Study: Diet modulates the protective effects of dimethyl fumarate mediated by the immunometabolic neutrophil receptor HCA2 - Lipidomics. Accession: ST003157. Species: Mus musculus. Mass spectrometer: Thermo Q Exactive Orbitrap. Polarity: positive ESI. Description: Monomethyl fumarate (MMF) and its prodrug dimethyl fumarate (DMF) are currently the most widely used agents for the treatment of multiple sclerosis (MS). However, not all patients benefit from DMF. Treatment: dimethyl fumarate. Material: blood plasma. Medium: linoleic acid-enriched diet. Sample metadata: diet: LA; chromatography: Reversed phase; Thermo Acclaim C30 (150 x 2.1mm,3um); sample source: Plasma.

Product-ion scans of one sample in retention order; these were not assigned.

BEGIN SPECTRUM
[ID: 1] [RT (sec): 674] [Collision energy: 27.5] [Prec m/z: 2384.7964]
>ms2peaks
184.074 1000
185.077 70
198.089 68
603.539 47
625.518 148
626.519 116
627.525 64
749.511 90
750.508 76
751.524 41
786.600 33
808.587 97
809.592 100
810.597 57
END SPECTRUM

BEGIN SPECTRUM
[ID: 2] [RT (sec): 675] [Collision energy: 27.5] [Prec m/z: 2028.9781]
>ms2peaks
146.982 112
184.074 1000
198.089 41
380.267 38
546.075 37
603.532 43
625.521 157
626.523 99
676.490 49
749.515 148
763.703 42
808.585 171
809.590 86
1118.729 46
END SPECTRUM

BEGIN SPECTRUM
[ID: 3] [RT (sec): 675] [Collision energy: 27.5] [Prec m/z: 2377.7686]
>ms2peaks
184.074 1000
185.077 75
198.089 173
502.332 258
506.364 227
603.537 152
749.518 116
786.599 92
805.582 116
808.592 102
824.548 133
1105.825 82
1198.384 159
1198.877 113
END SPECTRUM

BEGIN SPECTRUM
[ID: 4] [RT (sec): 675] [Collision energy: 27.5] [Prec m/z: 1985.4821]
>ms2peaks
184.074 1000
198.090 593
502.333 917
506.361 631
507.367 259
603.540 476
663.449 203
805.588 267
806.081 293
806.584 245
824.557 300
1198.364 237
1198.889 241
1199.388 236
END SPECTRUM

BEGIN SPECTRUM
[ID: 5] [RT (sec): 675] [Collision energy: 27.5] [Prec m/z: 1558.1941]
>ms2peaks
111.662 92
121.649 95
184.074 1000
578.887 169
785.590 181
1427.882 227
1479.590 206
END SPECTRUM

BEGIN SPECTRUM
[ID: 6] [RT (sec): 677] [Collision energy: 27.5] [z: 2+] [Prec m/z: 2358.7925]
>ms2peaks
786.603 1000
787.606 228
800.617 46
808.586 29
1572.200 264
1573.205 145
1574.187 21
END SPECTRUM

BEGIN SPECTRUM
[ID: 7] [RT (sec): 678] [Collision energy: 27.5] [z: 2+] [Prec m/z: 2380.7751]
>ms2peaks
603.536 107
604.540 24
625.519 541
626.522 140
749.512 531
750.514 124
800.618 41
808.585 1000
809.588 274
810.590 24
1594.183 101
1595.192 59
END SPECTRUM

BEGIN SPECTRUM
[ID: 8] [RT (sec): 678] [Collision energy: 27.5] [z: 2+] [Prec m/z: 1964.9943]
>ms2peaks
524.374 28
786.603 1000
787.607 352
788.612 42
800.616 58
801.626 30
1572.199 200
1573.197 163
1574.197 43
END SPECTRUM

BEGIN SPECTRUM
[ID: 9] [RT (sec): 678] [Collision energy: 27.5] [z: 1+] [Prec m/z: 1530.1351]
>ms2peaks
125.000 36
184.074 1000
786.598 28
END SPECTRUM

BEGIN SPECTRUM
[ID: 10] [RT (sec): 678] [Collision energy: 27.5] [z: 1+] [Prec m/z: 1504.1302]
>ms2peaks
125.000 39
156.573 21
184.074 1000
229.558 22
786.600 61
894.134 24
1029.736 26
1364.170 24
END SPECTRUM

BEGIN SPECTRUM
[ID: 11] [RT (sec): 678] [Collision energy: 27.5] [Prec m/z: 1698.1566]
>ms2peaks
144.563 195
146.982 812
183.672 235
184.074 264
327.585 348
604.549 442
625.522 1000
626.519 789
739.282 367
749.516 891
808.584 509
903.670 380
1137.514 403
1352.167 481
END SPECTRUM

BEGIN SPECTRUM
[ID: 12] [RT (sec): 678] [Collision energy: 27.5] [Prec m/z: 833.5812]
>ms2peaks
86.097 310
91.953 1000
98.998 141
116.941 137
132.101 137
146.982 760
161.151 172
184.074 584
196.159 134
326.236 138
493.766 140
558.288 162
650.525 864
END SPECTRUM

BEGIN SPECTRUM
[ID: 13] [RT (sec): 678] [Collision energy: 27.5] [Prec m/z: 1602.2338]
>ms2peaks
131.971 25
152.431 34
163.633 40
184.074 1000
185.077 198
186.079 67
198.090 96
203.293 38
253.983 40
451.510 43
502.332 100
826.071 58
945.690 58
END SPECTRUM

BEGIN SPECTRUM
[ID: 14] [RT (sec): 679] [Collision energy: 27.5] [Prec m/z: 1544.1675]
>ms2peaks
119.484 41
182.965 48
184.074 1000
207.863 58
247.976 49
293.365 51
381.988 61
384.854 55
404.265 60
567.575 64
758.577 74
896.274 73
1153.938 74
1478.803 72
END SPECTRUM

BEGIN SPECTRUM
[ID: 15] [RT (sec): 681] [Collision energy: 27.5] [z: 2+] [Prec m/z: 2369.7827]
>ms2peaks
603.541 62
625.519 499
626.522 147
749.513 484
750.516 150
786.602 327
787.610 88
800.624 60
808.585 1000
809.588 343
810.592 78
1572.193 76
1594.188 140
1595.177 94
END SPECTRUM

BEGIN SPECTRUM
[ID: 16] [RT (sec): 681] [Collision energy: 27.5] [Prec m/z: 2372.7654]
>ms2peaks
184.074 1000
185.077 69
198.090 55
603.539 79
625.519 312
626.523 172
627.525 37
749.513 231
750.516 117
786.610 49
787.607 37
808.586 283
809.589 135
810.597 36
END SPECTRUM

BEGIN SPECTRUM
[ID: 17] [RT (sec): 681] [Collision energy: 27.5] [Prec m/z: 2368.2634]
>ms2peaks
184.074 1000
198.090 124
319.164 33
599.508 102
603.540 164
604.547 70
625.519 788
626.525 259
749.513 499
750.513 198
782.575 89
786.610 71
808.585 648
809.584 280
END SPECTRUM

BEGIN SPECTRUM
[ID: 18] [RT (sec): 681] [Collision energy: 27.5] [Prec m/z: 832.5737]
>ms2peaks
86.097 460
91.951 565
107.983 56
146.982 788
184.074 593
193.193 55
341.305 98
377.684 69
601.735 70
627.540 120
649.517 1000
END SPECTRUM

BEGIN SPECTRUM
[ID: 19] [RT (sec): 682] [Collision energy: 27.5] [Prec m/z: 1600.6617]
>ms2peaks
125.000 29
184.074 1000
185.078 115
186.079 26
198.090 26
502.332 34
END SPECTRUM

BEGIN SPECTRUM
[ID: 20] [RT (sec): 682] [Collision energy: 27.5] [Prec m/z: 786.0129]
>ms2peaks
86.097 38
184.074 1000
END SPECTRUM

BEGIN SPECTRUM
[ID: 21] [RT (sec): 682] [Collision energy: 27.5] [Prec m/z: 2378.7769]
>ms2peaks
184.074 1000
198.089 244
502.332 158
506.365 159
603.541 167
604.539 100
625.519 472
626.524 95
749.514 238
808.583 461
809.588 178
1198.904 120
2073.456 93
2315.303 107
END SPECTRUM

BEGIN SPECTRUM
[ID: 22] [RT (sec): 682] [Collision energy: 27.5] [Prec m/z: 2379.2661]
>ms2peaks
184.074 1000
198.090 224
502.333 158
506.368 149
603.539 236
625.519 966
626.527 187
749.512 654
750.516 163
765.485 94
786.601 113
808.583 688
809.595 236
1198.878 121
END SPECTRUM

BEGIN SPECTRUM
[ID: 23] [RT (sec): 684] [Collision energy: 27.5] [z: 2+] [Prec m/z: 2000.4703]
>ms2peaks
603.538 184
625.518 715
626.522 244
649.520 163
650.526 86
749.512 551
750.514 213
773.517 82
808.586 1000
809.587 410
810.598 62
832.590 166
833.596 68
834.592 59
END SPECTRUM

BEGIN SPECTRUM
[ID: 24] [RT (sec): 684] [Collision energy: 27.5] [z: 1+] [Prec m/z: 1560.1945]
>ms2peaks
125.000 33
184.074 1000
774.603 29
786.602 24
END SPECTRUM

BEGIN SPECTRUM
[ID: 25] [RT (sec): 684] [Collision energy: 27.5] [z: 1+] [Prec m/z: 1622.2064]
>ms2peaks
125.000 20
146.982 71
184.074 1000
198.090 33
603.534 24
625.519 33
626.521 24
627.529 26
749.518 28
809.578 28
END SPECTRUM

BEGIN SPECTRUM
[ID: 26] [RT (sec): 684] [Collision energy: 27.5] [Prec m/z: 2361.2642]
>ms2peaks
184.074 1000
185.077 61
198.090 43
603.534 36
625.517 164
626.523 67
712.839 21
749.508 113
750.518 21
786.607 64
787.611 31
808.584 179
809.592 90
END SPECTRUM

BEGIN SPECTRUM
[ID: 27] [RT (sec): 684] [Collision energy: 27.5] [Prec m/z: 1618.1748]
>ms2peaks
146.982 519
184.073 283
276.121 106
529.169 118
545.687 126
603.541 240
606.643 144
625.522 912
649.515 1000
749.516 434
773.517 314
775.395 138
808.582 447
1328.475 136
END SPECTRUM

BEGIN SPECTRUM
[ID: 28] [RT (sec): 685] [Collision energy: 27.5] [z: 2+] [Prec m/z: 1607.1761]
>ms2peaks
603.541 167
625.518 907
626.521 313
637.523 96
649.516 297
650.526 140
749.512 534
750.516 249
761.518 92
773.513 154
808.584 1000
809.586 465
832.593 190
833.594 108
END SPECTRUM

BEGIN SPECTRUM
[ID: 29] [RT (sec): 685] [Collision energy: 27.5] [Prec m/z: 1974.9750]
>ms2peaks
146.982 587
184.074 723
198.089 160
599.502 160
603.539 253
625.519 1000
626.526 389
723.499 109
749.510 551
750.521 216
808.585 511
809.598 221
810.598 123
1620.237 104
END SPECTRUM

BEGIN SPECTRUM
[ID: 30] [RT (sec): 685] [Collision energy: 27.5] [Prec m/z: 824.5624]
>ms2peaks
86.097 73
91.953 35
162.956 78
184.074 1000
END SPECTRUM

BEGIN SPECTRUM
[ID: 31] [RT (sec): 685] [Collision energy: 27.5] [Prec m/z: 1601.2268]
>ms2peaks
125.000 40
146.982 124
184.074 1000
185.077 137
186.079 27
198.090 50
277.267 24
502.329 62
503.334 46
625.522 118
626.523 61
726.552 34
749.514 74
1460.089 34
END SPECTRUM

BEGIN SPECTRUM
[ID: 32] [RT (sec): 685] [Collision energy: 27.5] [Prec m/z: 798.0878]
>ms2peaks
86.097 43
91.950 33
184.074 1000
END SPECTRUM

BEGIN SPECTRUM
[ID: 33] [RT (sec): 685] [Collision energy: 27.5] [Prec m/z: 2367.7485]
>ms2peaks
184.074 1000
198.089 170
486.670 107
496.514 122
603.540 291
625.516 808
626.526 295
663.003 128
749.509 565
750.516 209
765.853 131
808.590 529
809.597 227
872.222 111
END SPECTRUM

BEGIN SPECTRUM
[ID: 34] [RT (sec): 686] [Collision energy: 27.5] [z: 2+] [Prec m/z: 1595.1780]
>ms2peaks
465.238 34
603.536 202
604.541 121
625.519 943
626.522 531
749.512 741
750.515 442
800.611 21
808.585 1000
809.589 676
810.590 36
1595.187 44
END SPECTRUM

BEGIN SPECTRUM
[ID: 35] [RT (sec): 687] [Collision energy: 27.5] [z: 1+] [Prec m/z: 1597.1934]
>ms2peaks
146.982 162
184.074 1000
185.078 52
603.537 43
604.539 40
625.519 143
626.522 142
627.525 69
749.512 69
750.514 59
751.515 41
808.585 62
809.587 70
810.593 49
END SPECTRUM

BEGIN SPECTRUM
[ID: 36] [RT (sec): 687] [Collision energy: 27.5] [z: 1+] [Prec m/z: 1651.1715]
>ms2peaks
125.000 30
146.982 33
184.074 1000
625.521 24
786.608 35
END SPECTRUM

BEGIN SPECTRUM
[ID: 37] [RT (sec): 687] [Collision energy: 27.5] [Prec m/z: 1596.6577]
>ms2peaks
146.982 256
184.074 1000
198.090 45
603.537 63
604.540 75
625.519 268
626.522 234
627.526 111
749.511 137
750.515 134
751.518 59
808.584 113
809.587 125
810.594 91
END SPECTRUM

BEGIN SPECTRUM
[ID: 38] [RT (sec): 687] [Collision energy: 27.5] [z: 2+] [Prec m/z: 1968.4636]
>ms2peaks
311.621 73
603.539 141
625.518 653
626.525 211
749.513 497
750.518 163
786.602 382
787.608 155
808.584 1000
809.587 583
856.341 81
951.036 80
2682.436 103
3547.213 121
END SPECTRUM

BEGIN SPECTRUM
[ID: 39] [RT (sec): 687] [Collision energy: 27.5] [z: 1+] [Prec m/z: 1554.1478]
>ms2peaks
125.000 32
184.074 1000
786.603 48
END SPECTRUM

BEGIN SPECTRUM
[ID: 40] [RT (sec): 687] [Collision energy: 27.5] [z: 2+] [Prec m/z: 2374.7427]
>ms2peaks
603.539 112
625.519 650
626.526 230
627.526 89
749.510 571
750.517 263
783.567 88
786.611 143
808.585 1000
809.589 549
810.594 153
921.238 75
1604.262 101
1747.016 94
END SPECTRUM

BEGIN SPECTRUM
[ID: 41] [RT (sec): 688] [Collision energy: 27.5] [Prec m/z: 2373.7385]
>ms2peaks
184.074 1000
198.089 76
377.810 71
603.539 186
625.520 679
626.524 306
627.532 83
749.519 436
750.519 165
808.588 549
809.590 217
1738.083 96
1798.057 82
1819.901 96
END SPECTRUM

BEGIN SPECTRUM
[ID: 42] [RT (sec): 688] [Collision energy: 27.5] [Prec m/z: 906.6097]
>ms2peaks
91.952 1000
117.991 182
129.015 197
173.891 216
241.996 197
297.167 227
313.728 234
607.905 253
END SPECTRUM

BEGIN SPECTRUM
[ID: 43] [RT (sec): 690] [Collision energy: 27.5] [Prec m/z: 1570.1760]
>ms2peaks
125.000 40
146.983 190
184.074 1000
252.626 32
331.306 34
374.756 37
599.502 81
600.510 51
603.541 44
625.518 57
626.524 89
664.584 42
750.518 44
1282.663 48
END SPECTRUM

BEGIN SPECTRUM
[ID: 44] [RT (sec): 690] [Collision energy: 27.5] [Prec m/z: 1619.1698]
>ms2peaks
146.982 858
184.074 385
603.540 249
604.537 169
625.519 1000
626.520 714
648.573 198
649.521 421
650.526 269
749.515 474
750.518 244
773.518 230
808.588 326
833.596 160
END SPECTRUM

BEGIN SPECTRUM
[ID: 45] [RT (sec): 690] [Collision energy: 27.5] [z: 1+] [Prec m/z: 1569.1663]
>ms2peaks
146.982 847
184.074 1000
507.136 220
599.508 438
600.505 241
625.522 724
626.524 387
724.512 191
749.510 256
750.519 209
782.579 232
783.576 266
808.589 386
809.596 295
END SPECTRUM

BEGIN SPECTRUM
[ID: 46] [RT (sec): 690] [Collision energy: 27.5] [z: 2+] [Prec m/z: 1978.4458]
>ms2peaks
603.541 120
625.517 697
626.521 260
749.514 654
750.518 254
786.604 260
808.584 1000
809.585 419
1349.786 116
1594.187 165
2123.442 124
2357.193 126
2645.918 154
3467.026 137
END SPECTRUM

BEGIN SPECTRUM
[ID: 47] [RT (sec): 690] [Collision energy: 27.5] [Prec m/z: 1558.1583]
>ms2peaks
123.076 37
146.981 58
180.037 45
184.074 1000
185.077 66
190.510 50
235.026 43
238.088 42
350.762 54
584.043 61
649.518 121
790.531 63
820.484 66
943.257 68
END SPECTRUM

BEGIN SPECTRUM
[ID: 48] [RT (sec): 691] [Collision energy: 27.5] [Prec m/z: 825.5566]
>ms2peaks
86.097 75
91.953 95
162.956 92
184.074 1000
185.078 119
END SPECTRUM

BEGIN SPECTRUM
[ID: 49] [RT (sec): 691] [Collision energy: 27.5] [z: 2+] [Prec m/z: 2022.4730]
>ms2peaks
603.542 192
604.541 65
625.519 534
626.528 278
749.518 379
750.520 286
808.585 1000
809.589 338
810.594 119
882.315 79
1594.175 85
1595.168 91
3743.951 78
3966.198 102
END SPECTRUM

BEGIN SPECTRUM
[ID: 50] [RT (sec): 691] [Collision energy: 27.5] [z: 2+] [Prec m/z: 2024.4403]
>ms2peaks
603.536 172
604.540 106
625.521 738
626.522 441
628.215 81
749.513 667
750.519 324
808.586 1000
809.592 545
810.592 149
1595.169 81
1974.188 90
2681.773 85
3478.775 107
END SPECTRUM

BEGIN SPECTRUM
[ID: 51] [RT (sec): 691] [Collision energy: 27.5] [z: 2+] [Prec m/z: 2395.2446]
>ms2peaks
481.524 202
614.391 170
625.516 699
626.518 233
749.512 672
750.515 234
778.039 182
808.589 1000
809.587 411
836.254 194
848.345 202
1154.340 200
1295.793 200
1344.560 223
END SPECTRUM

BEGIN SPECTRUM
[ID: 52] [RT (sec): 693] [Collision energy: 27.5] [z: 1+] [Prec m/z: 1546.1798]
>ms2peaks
125.000 22
184.074 1000
609.855 22
760.594 28
786.605 24
1461.646 21
END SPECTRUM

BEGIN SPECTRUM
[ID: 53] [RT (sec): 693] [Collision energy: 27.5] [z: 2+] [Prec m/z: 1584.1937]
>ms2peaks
226.995 108
502.336 150
625.519 662
626.526 455
627.532 159
738.505 156
749.518 480
750.523 263
786.609 523
798.604 365
808.585 1000
809.592 537
810.601 172
1200.237 178
END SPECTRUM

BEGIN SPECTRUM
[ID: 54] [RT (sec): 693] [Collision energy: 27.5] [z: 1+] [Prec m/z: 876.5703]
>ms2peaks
81.070 20
86.097 366
91.951 97
95.086 30
146.982 1000
184.075 20
188.009 26
465.237 39
603.537 255
625.519 947
749.512 407
808.587 302
END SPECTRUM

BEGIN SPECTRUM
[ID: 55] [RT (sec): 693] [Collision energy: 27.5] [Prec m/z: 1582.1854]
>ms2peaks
146.983 264
184.074 1000
198.090 64
585.130 52
603.536 71
613.521 89
625.518 339
626.524 91
724.370 53
749.510 101
796.604 89
808.579 187
962.090 58
1575.113 59
END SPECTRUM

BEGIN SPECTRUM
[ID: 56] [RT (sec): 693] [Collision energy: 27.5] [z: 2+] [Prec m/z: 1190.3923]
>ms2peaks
184.074 1000
192.559 102
192.578 109
206.091 120
257.134 130
416.444 131
749.516 234
808.594 343
809.591 176
973.975 175
1071.442 173
1094.328 171
1248.745 212
1852.756 206
END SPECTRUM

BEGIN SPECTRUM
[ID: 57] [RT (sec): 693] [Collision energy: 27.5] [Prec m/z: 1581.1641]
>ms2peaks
146.982 329
184.074 1000
507.170 231
507.248 134
507.434 150
530.442 147
625.520 313
742.643 141
747.811 186
749.518 245
854.180 144
863.297 130
1025.638 206
1076.474 156
END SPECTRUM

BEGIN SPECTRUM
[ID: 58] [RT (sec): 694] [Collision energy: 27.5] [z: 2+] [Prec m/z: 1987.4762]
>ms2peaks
330.329 81
385.628 87
625.515 761
626.525 160
749.511 573
750.513 176
808.589 1000
809.596 242
897.670 119
2966.308 187
END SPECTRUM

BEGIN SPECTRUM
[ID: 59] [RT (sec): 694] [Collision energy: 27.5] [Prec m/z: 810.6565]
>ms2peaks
86.097 60
146.982 50
184.074 1000
185.078 21
627.525 21
END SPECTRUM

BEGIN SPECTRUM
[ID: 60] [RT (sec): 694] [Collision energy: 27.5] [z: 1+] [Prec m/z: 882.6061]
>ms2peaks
91.950 1000
125.086 119
224.900 117
266.330 116
298.322 124
367.729 127
460.503 123
577.827 116
END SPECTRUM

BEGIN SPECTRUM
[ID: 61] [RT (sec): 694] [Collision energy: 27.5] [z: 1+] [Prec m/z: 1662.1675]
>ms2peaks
146.982 762
195.766 52
206.163 48
603.534 198
604.541 76
625.518 1000
626.520 456
666.697 75
749.513 535
750.514 301
808.588 694
809.586 387
END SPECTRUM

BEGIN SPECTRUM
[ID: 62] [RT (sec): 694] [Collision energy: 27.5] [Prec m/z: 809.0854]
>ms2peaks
67.054 23
71.086 24
81.070 28
86.097 311
91.949 53
95.086 36
146.982 1000
184.074 205
465.239 26
603.536 144
604.537 29
625.520 382
626.525 81
749.513 74
END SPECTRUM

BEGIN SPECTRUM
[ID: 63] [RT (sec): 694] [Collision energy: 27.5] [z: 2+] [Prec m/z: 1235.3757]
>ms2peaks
603.539 158
625.520 924
626.522 241
749.514 589
750.513 180
763.713 48
808.585 1000
809.584 321
1064.490 51
1321.466 47
1602.229 57
1624.486 57
1687.352 50
2033.286 54
END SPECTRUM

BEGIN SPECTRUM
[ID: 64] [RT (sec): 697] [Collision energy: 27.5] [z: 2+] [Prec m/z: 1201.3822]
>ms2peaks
198.089 24
465.240 29
603.535 229
604.542 67
625.519 1000
626.523 317
627.525 21
749.512 693
750.513 205
808.585 765
809.590 272
810.599 28
1529.019 21
END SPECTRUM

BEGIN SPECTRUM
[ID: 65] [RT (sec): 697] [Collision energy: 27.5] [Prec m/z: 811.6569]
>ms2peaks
86.097 46
146.982 22
184.074 1000
185.078 122
END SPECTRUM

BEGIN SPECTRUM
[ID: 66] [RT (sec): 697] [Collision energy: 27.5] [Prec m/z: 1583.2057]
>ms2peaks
146.983 171
146.992 35
184.074 1000
185.077 57
613.523 67
625.526 134
626.522 54
737.500 37
749.515 52
797.584 38
808.588 71
809.594 56
1017.475 35
1196.077 38
END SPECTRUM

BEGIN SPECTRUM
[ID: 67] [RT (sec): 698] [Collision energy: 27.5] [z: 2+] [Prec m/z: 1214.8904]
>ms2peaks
603.536 181
625.521 1000
626.522 278
627.530 125
649.519 148
651.532 457
749.506 550
750.522 271
775.526 215
776.524 110
808.587 756
809.593 277
810.594 124
834.602 128
END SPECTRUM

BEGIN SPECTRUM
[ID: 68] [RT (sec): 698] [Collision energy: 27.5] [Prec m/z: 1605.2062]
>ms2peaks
146.982 1000
184.074 792
430.784 214
625.519 865
626.521 326
635.540 343
749.514 457
750.520 263
759.534 603
760.533 396
808.584 324
1042.695 240
1164.110 245
1242.136 301
END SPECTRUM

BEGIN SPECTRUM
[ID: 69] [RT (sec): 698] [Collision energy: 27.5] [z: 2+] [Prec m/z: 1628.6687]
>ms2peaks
487.830 113
509.081 141
558.273 111
603.537 188
609.540 112
625.519 733
626.518 219
654.147 136
749.511 606
808.585 1000
809.589 246
1246.390 152
1599.790 151
3193.844 199
END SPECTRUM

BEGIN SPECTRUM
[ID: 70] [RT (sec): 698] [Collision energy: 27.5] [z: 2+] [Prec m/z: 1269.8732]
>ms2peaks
376.878 154
506.872 217
507.392 134
551.676 186
625.522 872
626.523 263
749.512 592
808.584 1000
809.596 286
955.193 162
1264.894 154
1631.954 179
2081.915 205
2281.969 191
END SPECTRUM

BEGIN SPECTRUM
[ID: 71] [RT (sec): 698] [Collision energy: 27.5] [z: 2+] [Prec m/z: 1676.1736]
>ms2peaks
261.955 310
282.284 286
314.898 322
619.346 381
625.519 869
626.525 498
734.895 352
749.518 822
808.590 1000
828.915 493
2131.979 511
END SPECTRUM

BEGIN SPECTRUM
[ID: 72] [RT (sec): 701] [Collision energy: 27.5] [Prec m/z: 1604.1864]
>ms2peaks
146.982 449
184.074 1000
421.727 94
625.521 273
635.542 132
651.535 205
675.538 469
676.538 518
677.545 229
749.515 154
759.537 290
799.529 208
800.540 187
1026.219 96
END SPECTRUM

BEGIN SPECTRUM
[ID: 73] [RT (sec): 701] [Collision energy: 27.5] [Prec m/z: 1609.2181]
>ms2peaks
125.000 33
146.982 149
184.074 1000
185.078 70
479.267 31
502.328 29
603.535 47
604.541 35
625.523 91
626.527 44
651.541 65
675.543 48
676.544 38
808.589 69
END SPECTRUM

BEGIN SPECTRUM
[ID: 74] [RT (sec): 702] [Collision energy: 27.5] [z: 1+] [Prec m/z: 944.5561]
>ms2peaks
91.953 1000
112.034 206
140.834 202
146.983 704
186.023 189
338.017 241
388.895 206
459.102 212
625.523 625
676.543 308
914.304 228
END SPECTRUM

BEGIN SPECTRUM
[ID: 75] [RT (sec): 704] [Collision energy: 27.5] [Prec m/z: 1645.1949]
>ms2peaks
146.982 861
184.074 335
603.539 186
625.518 636
626.521 276
651.532 369
675.535 1000
676.536 586
749.516 325
750.518 163
799.529 359
808.582 220
858.608 230
859.605 187
END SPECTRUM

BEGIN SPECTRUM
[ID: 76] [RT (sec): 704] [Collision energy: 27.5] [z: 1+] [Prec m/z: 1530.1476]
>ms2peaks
125.000 34
184.074 1000
786.600 36
END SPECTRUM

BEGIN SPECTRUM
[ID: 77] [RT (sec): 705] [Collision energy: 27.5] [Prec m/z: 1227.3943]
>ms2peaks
86.097 396
91.949 319
146.982 1000
252.149 121
383.006 122
625.523 527
629.555 139
651.531 474
775.523 210
834.586 158
END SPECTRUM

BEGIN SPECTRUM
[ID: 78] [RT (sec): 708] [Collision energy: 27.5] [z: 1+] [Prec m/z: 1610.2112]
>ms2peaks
125.000 23
146.983 31
184.074 1000
185.077 20
651.534 32
774.606 21
836.623 24
END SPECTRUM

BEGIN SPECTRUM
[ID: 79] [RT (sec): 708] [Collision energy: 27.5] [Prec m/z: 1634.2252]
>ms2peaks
146.982 177
184.074 1000
185.077 51
198.089 48
625.523 58
629.553 52
651.532 204
652.537 83
675.538 65
676.540 53
775.525 80
799.526 37
834.604 59
835.603 30
END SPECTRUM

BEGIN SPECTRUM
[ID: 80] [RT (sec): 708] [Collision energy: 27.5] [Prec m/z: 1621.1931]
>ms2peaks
146.982 659
184.074 1000
625.520 350
626.524 228
629.555 153
651.536 540
652.535 305
749.513 195
750.517 133
775.525 240
776.531 182
808.585 167
809.586 146
834.606 164
END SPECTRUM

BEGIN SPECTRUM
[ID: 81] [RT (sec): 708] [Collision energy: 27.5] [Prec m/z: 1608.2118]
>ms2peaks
125.000 35
146.982 223
184.074 1000
185.077 41
198.089 40
560.581 29
591.539 70
613.519 155
629.556 67
651.538 247
737.514 95
775.531 120
796.579 113
834.590 114
END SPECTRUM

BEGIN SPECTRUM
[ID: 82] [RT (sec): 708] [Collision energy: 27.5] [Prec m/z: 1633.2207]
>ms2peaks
125.000 36
146.982 154
184.074 1000
185.077 40
613.520 65
651.534 142
675.538 77
676.542 79
775.531 78
799.533 50
800.522 44
834.613 61
858.603 36
859.606 34
END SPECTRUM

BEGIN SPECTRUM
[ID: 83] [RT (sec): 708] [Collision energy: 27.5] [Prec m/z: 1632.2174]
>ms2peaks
146.982 121
184.074 1000
198.090 46
613.521 66
651.533 68
660.585 22
675.536 150
737.521 50
760.685 23
796.596 56
799.531 79
996.080 27
1221.136 28
1380.469 28
END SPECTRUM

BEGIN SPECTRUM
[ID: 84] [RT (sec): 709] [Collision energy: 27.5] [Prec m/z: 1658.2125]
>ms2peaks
146.982 532
184.074 1000
198.090 121
625.519 101
629.557 130
651.535 814
652.540 159
653.553 110
675.537 630
676.537 170
775.526 409
799.525 228
834.597 276
858.602 166
END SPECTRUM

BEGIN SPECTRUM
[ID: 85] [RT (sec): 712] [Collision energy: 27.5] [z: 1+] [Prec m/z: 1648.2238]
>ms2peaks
125.000 35
146.982 43
184.074 1000
198.090 21
651.534 52
652.537 61
653.541 21
775.529 23
776.532 22
812.619 25
835.605 22
836.617 35
END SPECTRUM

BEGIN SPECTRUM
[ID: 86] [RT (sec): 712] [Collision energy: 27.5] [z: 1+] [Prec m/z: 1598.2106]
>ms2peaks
125.000 27
184.074 1000
786.608 24
812.616 25
END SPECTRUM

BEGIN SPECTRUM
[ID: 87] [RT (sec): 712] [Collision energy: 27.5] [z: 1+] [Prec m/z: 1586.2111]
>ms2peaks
125.000 25
184.074 1000
774.605 24
END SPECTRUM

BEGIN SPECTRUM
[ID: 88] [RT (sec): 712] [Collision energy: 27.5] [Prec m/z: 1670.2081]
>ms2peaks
146.982 389
198.090 72
491.257 31
629.553 140
651.535 707
652.538 31
653.553 105
675.535 1000
676.538 36
775.529 323
776.530 30
799.527 345
834.603 287
858.603 213
END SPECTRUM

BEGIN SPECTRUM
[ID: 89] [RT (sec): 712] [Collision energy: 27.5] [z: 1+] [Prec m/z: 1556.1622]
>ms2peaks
125.000 27
184.074 1000
812.615 48
END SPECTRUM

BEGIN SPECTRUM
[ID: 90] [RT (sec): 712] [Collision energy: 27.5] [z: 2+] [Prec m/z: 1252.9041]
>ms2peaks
629.555 191
651.535 1000
652.541 304
653.554 95
675.535 691
676.539 219
775.527 615
776.535 186
799.528 362
800.536 118
834.600 596
835.606 197
858.605 302
859.608 117
END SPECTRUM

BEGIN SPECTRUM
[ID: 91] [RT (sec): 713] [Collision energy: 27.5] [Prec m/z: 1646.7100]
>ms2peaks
146.982 376
184.074 113
198.090 59
491.254 34
629.552 186
651.535 1000
652.540 82
675.532 26
676.538 23
775.527 437
776.536 49
834.602 363
835.603 40
END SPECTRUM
